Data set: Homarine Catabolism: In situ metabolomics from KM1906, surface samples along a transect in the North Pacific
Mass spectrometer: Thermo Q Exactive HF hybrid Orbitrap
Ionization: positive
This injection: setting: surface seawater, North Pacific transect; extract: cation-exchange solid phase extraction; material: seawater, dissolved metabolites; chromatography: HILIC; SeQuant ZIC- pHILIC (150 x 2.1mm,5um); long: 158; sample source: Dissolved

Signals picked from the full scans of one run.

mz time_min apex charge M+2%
150.055 4.61 3.3e4 - -
432.239 4.61 1.6e4 - -
273.089 4.63 7.5e4 1 -
482.406 4.63 1.7e4 - -
194.998 4.63 1.6e4 - -
102.067 4.63 1.5e4 - -
394.352 4.63 1.5e4 - -
159.031 4.64 2.6e4 - -
278.903 4.66 3.3e4 - -
196.091 4.66 2.7e4 - -
187.999 4.66 2.1e4 - -
322.910 4.66 1.5e4 - -
262.144 4.67 2.3e4 - -
350.326 4.67 1.6e4 - -
97.992 4.69 2.0e4 - -
142.004 4.69 1.7e4 - -
141.984 4.69 1.5e4 - -
181.015 4.70 1.7e4 - -
125.096 4.72 1.7e4 - -
208.118 4.72 1.7e4 - -
288.253 4.75 1.6e4 - -
273.976 4.77 2.7e4 - -
186.009 4.77 1.5e4 - -
399.891 4.78 1.5e4 - -
340.349 4.81 2.2e4 - -
193.134 4.81 2.1e4 - -
127.075 4.81 2.0e4 - -
297.042 4.81 1.7e4 - -
189.149 4.81 1.7e4 - -
318.301 4.81 1.6e4 - -
215.164 4.81 1.5e4 - -
88.096 4.81 1.5e4 - -
107.061 4.83 3.6e4 - -
69.045 4.83 3.4e4 - -
97.042 4.83 3.4e4 - -
147.055 4.83 2.0e4 - -
73.040 4.83 1.8e4 - -
126.092 4.83 1.7e4 - -
150.128 4.83 1.6e4 - -
111.081 4.83 1.6e4 - -
209.154 4.83 1.6e4 - -
482.406 4.83 1.6e4 - -
120.056 4.84 3.7e4 - -
140.050 4.84 1.7e4 - -
416.374 4.84 1.7e4 - -
108.045 4.84 1.6e4 - -
170.154 4.86 2.0e4 - -
113.071 4.86 1.8e4 - -
122.060 4.86 1.7e4 - -
113.060 4.86 1.7e4 - -
120.081 4.86 1.7e4 - -
168.123 4.86 1.6e4 - -
227.212 4.86 1.5e4 - -
126.066 4.88 3.0e4 - -
428.276 4.88 2.4e4 - -
106.066 4.88 1.9e4 - -
408.369 4.88 1.6e4 - -
196.081 4.88 1.5e4 - -
255.076 4.88 1.5e4 - -
199.054 4.89 2.2e4 - -
246.243 4.89 2.0e4 - -
218.212 4.89 1.9e4 - -
167.082 4.89 1.8e4 - -
366.373 4.89 1.7e4 - -
234.134 4.89 1.6e4 - -
84.081 4.91 2.5e4 - -
208.181 4.91 1.8e4 - -
130.065 4.91 1.7e4 - -
304.249 4.92 2.1e4 - -
139.112 4.92 1.8e4 - -
432.239 4.92 1.6e4 - -
475.298 4.94 2.3e4 - -
314.147 4.94 2.1e4 - -
75.094 4.94 2.0e4 - -
105.070 4.94 1.9e4 - -
284.295 4.94 1.8e4 - -
271.275 4.94 1.5e4 - -
139.075 4.94 1.5e4 - -
229.073 4.95 3.6e4 - -
552.872 4.95 2.3e4 - -
203.045 4.95 2.1e4 - -
117.103 4.95 2.0e4 - -
192.123 4.95 1.9e4 - -
140.011 4.95 1.9e4 - -
382.130 4.95 1.7e4 - -
185.154 4.95 1.6e4 - -
115.076 4.95 1.6e4 - -
141.091 4.95 1.5e4 - -
121.102 4.95 1.5e4 - -
200.968 4.95 1.5e4 - -
404.033 4.97 3.3e4 - -
128.144 4.97 2.0e4 - -
456.884 4.97 1.9e4 - -
113.079 4.97 1.7e4 - -
148.039 4.98 1.7e4 - -
136.112 4.98 1.6e4 - -
312.230 5.00 3.7e4 - -
100.040 5.00 2.8e4 - -
172.170 5.00 1.5e4 - -
180.982 5.00 1.5e4 - -
334.311 5.01 1.9e4 - -
181.015 5.01 1.6e4 - -
257.153 5.03 5.4e4 - -
285.200 5.03 5.1e4 - -
131.043 5.03 3.9e4 - -
216.020 5.03 3.1e4 - -
192.945 5.05 5.5e4 - -
154.119 5.05 3.6e4 - -
300.998 5.05 3.5e4 - -
134.097 5.05 1.6e4 - -
381.384 5.05 1.5e4 - -
277.922 5.06 4.0e4 - -
136.050 5.06 2.9e4 - -
304.176 5.06 1.5e4 - -
82.053 5.08 3.8e4 - -
171.102 5.08 1.6e4 - -
123.941 5.09 2.0e4 - -
450.184 5.09 1.6e4 - -
288.113 5.09 1.6e4 - -
339.088 5.09 1.5e4 - -
148.994 5.11 3.8e4 - -
570.844 5.11 1.7e4 - -
408.368 5.11 1.6e4 - -
160.023 5.11 1.6e4 - -
521.359 5.12 3.4e4 - -
170.154 5.12 2.1e4 - -
117.066 5.12 2.0e4 - -
68.050 5.12 2.0e4 - -
385.976 5.14 2.2e4 - -
202.144 5.14 1.6e4 - -
278.212 5.15 1.6e4 - -
165.139 5.15 1.5e4 - -
187.050 5.17 4.2e4 - -
200.128 5.17 2.0e4 - -
709.516 5.17 1.9e4 - -
460.269 5.17 1.8e4 - -
359.205 5.17 1.6e4 - -
151.112 5.19 1.6e4 - -
105.034 5.20 2.3e4 - -
319.055 5.22 5.4e4 - -
362.900 5.22 2.4e4 - -
183.149 5.22 1.7e4 - -
183.169 5.22 1.7e4 - -
306.181 5.22 1.6e4 - -
170.118 5.22 1.5e4 - -
492.324 5.23 7.0e4 - -
91.030 5.23 7.0e4 - -
101.108 5.23 3.4e4 - -
262.144 5.23 2.3e4 - -
227.201 5.23 1.9e4 - -
182.118 5.23 1.9e4 - -
316.285 5.23 1.6e4 - -
104.037 5.25 1.6e4 - -
552.872 5.26 2.2e4 - -
134.090 5.29 5.9e4 - -
128.144 5.29 2.1e4 - -
84.045 5.29 1.9e4 - -
189.149 5.29 1.8e4 - -
133.084 5.31 3.6e4 - -
199.049 5.31 2.0e4 - -
193.095 5.31 1.7e4 - -
180.040 5.31 1.6e4 - -
153.128 5.32 1.8e4 - -
136.994 5.34 6.4e4 - -
98.090 5.34 5.9e4 - -
297.041 5.34 1.7e4 - -
355.368 5.35 3.8e4 - -
182.105 5.35 3.6e4 - -
208.170 5.35 1.9e4 - -
192.123 5.35 1.7e4 - -
243.207 5.37 2.4e4 - -
136.103 5.37 2.0e4 - -
343.155 5.37 1.9e4 - -
123.056 5.37 1.6e4 - -
60.058 5.38 3.0e4 - -
394.353 5.38 1.8e4 - -
154.086 5.38 1.6e4 - -
226.160 5.41 6.8e4 - -
213.113 5.41 2.0e4 - -
107.086 5.43 2.4e4 - -
159.030 5.45 2.5e4 - -
186.197 5.45 2.0e4 - -
127.075 5.45 1.8e4 - -
79.042 5.45 1.7e4 - -
143.081 5.46 6.0e4 - -
180.096 5.46 4.6e4 - -
219.048 5.46 2.3e4 - -
114.105 5.46 2.0e4 - -
268.155 5.46 1.8e4 - -
132.066 5.48 6.1e4 - -
106.053 5.48 3.7e4 - -
198.128 5.48 2.8e4 - -
85.051 5.48 2.4e4 - -
275.278 5.48 2.3e4 - -
196.108 5.48 2.0e4 - -
536.166 5.48 1.7e4 - -
208.128 5.49 4.9e4 - -
218.937 5.49 2.1e4 - -
170.154 5.49 1.8e4 - -
104.107 5.49 1.5e4 - -
